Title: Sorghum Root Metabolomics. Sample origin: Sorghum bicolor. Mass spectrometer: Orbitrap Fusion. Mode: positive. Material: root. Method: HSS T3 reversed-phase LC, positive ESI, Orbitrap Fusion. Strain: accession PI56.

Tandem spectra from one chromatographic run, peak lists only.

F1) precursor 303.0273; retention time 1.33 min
{136.1805, 0.027}
{190.0047, 0.079}
{190.9883, 0.309}
{200.9750, 0.034}
{218.9591, 0.030}
{218.9833, 1.000}
{233.0104, 0.341}

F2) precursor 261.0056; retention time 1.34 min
{190.9883, 0.746}
{218.9831, 1.000}
{233.0103, 0.101}
{235.8076, 0.044}

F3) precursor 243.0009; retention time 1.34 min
{135.9994, 0.030}
{136.9960, 0.097}
{154.0098, 0.036}
{155.0067, 0.127}
{162.9932, 0.021}
{163.9943, 0.087}
{164.9911, 0.251}
{174.9756, 0.023}
{190.9882, 0.080}
{191.0047, 0.035}
{191.9895, 0.380}
{192.9568, 0.020}
{192.9861, 1.000}
{219.9844, 0.228}
{220.9814, 0.926}

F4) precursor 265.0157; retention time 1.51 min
{134.9985, 0.095}
{144.9830, 0.024}
{153.0090, 0.045}
{162.9934, 0.179}
{172.9779, 0.099}
{190.9884, 0.729}
{200.9729, 0.162}
{218.9834, 1.000}

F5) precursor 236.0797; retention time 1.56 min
{149.0108, 0.296}
{162.0424, 1.000}
{177.0659, 0.200}

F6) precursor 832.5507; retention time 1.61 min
{122.9242, 0.095}
{138.0567, 0.034}
{174.9501, 0.034}
{196.8687, 0.055}
{212.8421, 0.329}
{214.8402, 0.062}
{338.8005, 0.074}
{354.7737, 0.311}
{370.7483, 0.184}
{496.7054, 0.281}
{512.6793, 1.000}
{528.6520, 0.527}

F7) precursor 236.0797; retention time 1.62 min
{149.0108, 0.304}
{162.0426, 1.000}
{173.5032, 0.027}
{177.0661, 0.207}

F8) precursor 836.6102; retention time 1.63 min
{122.9242, 0.109}
{190.9113, 0.036}
{196.8685, 0.062}
{206.8853, 0.041}
{212.8421, 1.000}
{251.0319, 0.024}
{264.8557, 0.132}
{280.7937, 0.032}
{280.8293, 0.700}
{290.8455, 0.023}
{296.8034, 0.305}
{302.8212, 0.051}
{348.8163, 0.266}
{364.7906, 0.273}
{370.8099, 0.027}
{386.7835, 0.051}
{425.0351, 0.025}

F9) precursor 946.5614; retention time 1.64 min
{122.9241, 0.542}
{190.9128, 0.096}
{206.8857, 1.000}
{244.9006, 0.073}
{247.7377, 0.036}
{251.0304, 0.094}
{274.8727, 0.234}
{288.2187, 0.055}
{290.8476, 0.515}
{302.8199, 0.040}

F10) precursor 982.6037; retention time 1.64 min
{82.0793, 0.027}
{122.9239, 0.764}
{124.9224, 0.036}
{190.9115, 0.328}
{206.8648, 0.055}
{206.8856, 0.875}
{208.8844, 0.036}
{208.9727, 0.036}
{256.0990, 0.034}
{258.8987, 0.193}
{274.8392, 0.043}
{274.8730, 1.000}
{276.8715, 0.050}
{290.8471, 0.389}
{292.8441, 0.050}
{342.8604, 0.042}
{358.8340, 0.050}

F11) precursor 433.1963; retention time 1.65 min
{133.0156, 0.024}
{149.0108, 0.495}
{162.0426, 0.090}
{177.0659, 0.218}
{192.0894, 0.076}
{196.8777, 0.025}
{212.8503, 0.084}
{218.8604, 0.027}
{234.8335, 0.080}
{236.0795, 1.000}

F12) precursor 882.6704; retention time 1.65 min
{122.9241, 1.000}
{124.9221, 0.085}
{190.9117, 0.378}
{206.8857, 0.719}
{208.8838, 0.191}
{208.9726, 0.162}
{222.9877, 0.041}
{258.9001, 0.267}
{274.8733, 0.757}
{276.8703, 0.062}
{290.8468, 0.225}
{292.8473, 0.132}
{344.9988, 0.429}
{345.9998, 0.047}
{377.6517, 0.038}
{408.0820, 0.043}
{693.3594, 0.043}
{856.3632, 0.042}
